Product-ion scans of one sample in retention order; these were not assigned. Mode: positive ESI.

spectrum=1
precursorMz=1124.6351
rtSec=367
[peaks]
add_peak(342.182, 12) add_peak(344.182, 15) add_peak(455.267, 15) add_peak(472.242, 6) add_peak(583.326, 39) add_peak(584.330, 12) add_peak(781.463, 15) add_peak(926.499, 34)
add_peak(927.502, 16) add_peak(1124.636, 100)
$$$$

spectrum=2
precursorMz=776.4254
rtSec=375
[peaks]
add_peak(70.065, 10) add_peak(230.114, 14) add_peak(245.114, 100) add_peak(246.117, 11) add_peak(530.298, 15) add_peak(583.325, 13) add_peak(725.419, 31) add_peak(726.422, 11)
add_peak(774.420, 22) add_peak(776.425, 36)
$$$$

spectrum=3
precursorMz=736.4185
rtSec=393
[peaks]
add_peak(70.065, 16) add_peak(86.096, 4) add_peak(147.077, 12) add_peak(229.154, 33) add_peak(244.129, 100) add_peak(245.132, 18) add_peak(326.206, 6) add_peak(365.220, 6)
add_peak(736.418, 35)
$$$$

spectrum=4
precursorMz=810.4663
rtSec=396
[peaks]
add_peak(70.065, 4) add_peak(200.139, 4) add_peak(215.139, 5) add_peak(263.139, 20) add_peak(264.143, 3) add_peak(360.192, 100) add_peak(361.195, 21) add_peak(459.262, 4)
add_peak(810.465, 19)
$$$$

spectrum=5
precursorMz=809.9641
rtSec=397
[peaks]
add_peak(70.065, 3) add_peak(200.140, 4) add_peak(215.140, 4) add_peak(263.140, 24) add_peak(264.142, 4) add_peak(360.193, 100) add_peak(361.196, 22) add_peak(459.262, 3)
add_peak(809.963, 14)
$$$$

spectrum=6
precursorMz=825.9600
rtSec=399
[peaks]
add_peak(227.103, 34) add_peak(230.114, 23) add_peak(296.197, 19) add_peak(331.162, 16) add_peak(344.182, 100) add_peak(345.185, 18) add_peak(583.326, 22) add_peak(725.419, 49)
add_peak(726.423, 18) add_peak(825.957, 66)
$$$$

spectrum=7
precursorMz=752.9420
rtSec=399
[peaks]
add_peak(70.065, 6) add_peak(72.080, 4) add_peak(229.155, 4) add_peak(263.140, 30) add_peak(264.143, 5) add_peak(360.192, 100) add_peak(361.196, 20) add_peak(362.197, 3)
add_peak(752.943, 17)
$$$$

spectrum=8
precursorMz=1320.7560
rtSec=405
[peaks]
add_peak(296.197, 3) add_peak(395.267, 3) add_peak(492.321, 2) add_peak(583.324, 5) add_peak(849.524, 3) add_peak(926.501, 16) add_peak(927.501, 8) add_peak(977.583, 6)
add_peak(978.589, 3) add_peak(1320.759, 100)
$$$$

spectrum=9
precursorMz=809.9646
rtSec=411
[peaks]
add_peak(200.140, 4) add_peak(263.140, 22) add_peak(264.142, 4) add_peak(360.192, 100) add_peak(361.196, 21) add_peak(362.198, 3) add_peak(459.261, 4) add_peak(809.963, 13)
$$$$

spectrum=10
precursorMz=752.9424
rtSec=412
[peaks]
add_peak(70.065, 5) add_peak(229.155, 3) add_peak(263.139, 29) add_peak(264.143, 4) add_peak(360.192, 100) add_peak(361.195, 22) add_peak(459.260, 4) add_peak(752.942, 17)
$$$$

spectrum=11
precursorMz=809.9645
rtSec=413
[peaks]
add_peak(70.065, 3) add_peak(200.139, 4) add_peak(263.139, 22) add_peak(264.143, 4) add_peak(360.192, 100) add_peak(361.195, 22) add_peak(459.261, 4) add_peak(809.963, 12)
$$$$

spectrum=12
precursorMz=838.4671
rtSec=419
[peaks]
add_peak(70.065, 12) add_peak(229.154, 11) add_peak(245.113, 100) add_peak(246.116, 10) add_peak(583.322, 10) add_peak(653.358, 7) add_peak(821.418, 11) add_peak(827.428, 8)
add_peak(836.470, 10) add_peak(838.462, 47)
$$$$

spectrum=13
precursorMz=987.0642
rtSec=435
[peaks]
add_peak(70.065, 4) add_peak(245.114, 100) add_peak(246.117, 12) add_peak(342.180, 4) add_peak(455.266, 4) add_peak(583.326, 9) add_peak(827.429, 9) add_peak(828.433, 4)
add_peak(987.063, 83)
$$$$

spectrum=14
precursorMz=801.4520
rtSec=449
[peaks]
add_peak(70.065, 9) add_peak(229.154, 9) add_peak(245.115, 10) add_peak(263.139, 23) add_peak(344.181, 10) add_peak(360.192, 100) add_peak(361.195, 19) add_peak(696.398, 11)
add_peak(696.898, 8) add_peak(801.446, 18)
$$$$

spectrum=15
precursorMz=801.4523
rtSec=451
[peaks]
add_peak(70.065, 9) add_peak(229.154, 6) add_peak(245.114, 6) add_peak(263.139, 22) add_peak(264.142, 4) add_peak(360.192, 100) add_peak(361.196, 22) add_peak(696.397, 15)
add_peak(696.900, 10) add_peak(801.449, 17)
$$$$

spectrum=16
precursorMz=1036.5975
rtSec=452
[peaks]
add_peak(227.103, 15) add_peak(229.118, 4) add_peak(245.113, 4) add_peak(342.180, 4) add_peak(344.181, 82) add_peak(345.185, 14) add_peak(583.323, 8) add_peak(926.498, 12)
add_peak(927.499, 6) add_peak(1036.595, 100)
$$$$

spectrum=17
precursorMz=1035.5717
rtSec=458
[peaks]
add_peak(245.113, 100) add_peak(246.117, 11) add_peak(344.183, 24) add_peak(583.324, 13) add_peak(638.351, 7) add_peak(827.430, 18) add_peak(828.433, 8) add_peak(1032.607, 16)
add_peak(1033.116, 6) add_peak(1035.570, 90)
$$$$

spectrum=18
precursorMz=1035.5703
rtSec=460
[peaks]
add_peak(245.114, 100) add_peak(246.117, 11) add_peak(344.181, 11) add_peak(583.324, 18) add_peak(584.328, 6) add_peak(638.350, 7) add_peak(827.430, 18) add_peak(828.434, 8)
add_peak(1032.609, 9) add_peak(1035.572, 99)
$$$$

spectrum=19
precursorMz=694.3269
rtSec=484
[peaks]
add_peak(70.065, 12) add_peak(136.076, 7) add_peak(229.155, 100) add_peak(230.159, 14) add_peak(235.143, 6) add_peak(491.288, 20) add_peak(492.291, 8)
$$$$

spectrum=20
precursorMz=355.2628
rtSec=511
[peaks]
add_peak(93.069, 9) add_peak(107.085, 13) add_peak(116.070, 11) add_peak(119.085, 15) add_peak(145.102, 12) add_peak(147.117, 12) add_peak(158.093, 13) add_peak(159.117, 9)
add_peak(175.118, 12) add_peak(355.264, 100)
$$$$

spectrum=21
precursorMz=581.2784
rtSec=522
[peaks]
add_peak(70.065, 18) add_peak(251.117, 35) add_peak(280.145, 48) add_peak(304.117, 72) add_peak(319.129, 38) add_peak(402.181, 66) add_peak(581.276, 100)
$$$$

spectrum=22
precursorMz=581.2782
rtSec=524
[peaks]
add_peak(251.118, 45) add_peak(280.145, 63) add_peak(304.118, 85) add_peak(319.129, 51) add_peak(343.130, 33) add_peak(402.181, 100) add_peak(403.186, 18) add_peak(568.232, 38)
add_peak(581.275, 43)
$$$$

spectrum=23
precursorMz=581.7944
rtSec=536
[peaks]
add_peak(251.118, 43) add_peak(252.122, 7) add_peak(343.129, 100) add_peak(344.133, 14) add_peak(402.184, 4) add_peak(495.203, 9) add_peak(565.246, 6) add_peak(566.231, 8)
add_peak(568.232, 14) add_peak(569.234, 4)
$$$$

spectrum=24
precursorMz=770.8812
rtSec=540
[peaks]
add_peak(376.258, 26) add_peak(377.262, 9) add_peak(393.285, 16) add_peak(394.288, 5) add_peak(398.240, 100) add_peak(399.244, 8) add_peak(583.253, 52) add_peak(583.753, 17)
add_peak(584.256, 17)
$$$$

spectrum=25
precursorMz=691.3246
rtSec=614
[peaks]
add_peak(331.155, 5) add_peak(359.186, 100) add_peak(360.189, 28) add_peak(451.197, 56) add_peak(452.200, 15)
$$$$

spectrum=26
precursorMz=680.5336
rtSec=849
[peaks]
add_peak(115.086, 38) add_peak(231.143, 8) add_peak(350.257, 45) add_peak(350.760, 19) add_peak(351.300, 14) add_peak(353.266, 100) add_peak(354.269, 17) add_peak(369.312, 11)
add_peak(515.394, 24) add_peak(515.896, 18)
$$$$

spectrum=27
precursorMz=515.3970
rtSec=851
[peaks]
add_peak(112.028, 32) add_peak(131.001, 14) add_peak(223.049, 29) add_peak(231.143, 46) add_peak(295.195, 17) add_peak(313.205, 16) add_peak(350.258, 100) add_peak(350.759, 41)
add_peak(387.243, 16) add_peak(515.395, 41)
$$$$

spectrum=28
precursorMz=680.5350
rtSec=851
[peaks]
add_peak(115.086, 20) add_peak(231.143, 9) add_peak(350.258, 48) add_peak(350.760, 21) add_peak(351.300, 7) add_peak(353.266, 100) add_peak(354.270, 16) add_peak(369.311, 6)
add_peak(515.395, 26) add_peak(515.896, 16)
$$$$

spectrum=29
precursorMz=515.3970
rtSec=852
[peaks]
add_peak(112.028, 26) add_peak(131.002, 11) add_peak(223.049, 16) add_peak(231.143, 34) add_peak(295.195, 15) add_peak(313.206, 10) add_peak(350.257, 100) add_peak(350.759, 40)
add_peak(387.242, 16) add_peak(515.394, 34)
$$$$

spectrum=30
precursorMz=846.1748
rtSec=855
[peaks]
add_peak(350.258, 100) add_peak(350.760, 42) add_peak(351.262, 10) add_peak(515.395, 42) add_peak(515.897, 28) add_peak(516.399, 10)
$$$$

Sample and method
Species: Burkholderia
Instrument: impact
Run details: medium: LB; extract: solid-phase extraction; strain: Burkholderia cenocepacia K56-2; time: 24 h
Project: Burkholderia trimethoprim LB
Keywords: Burkholderia, Trimethoprim
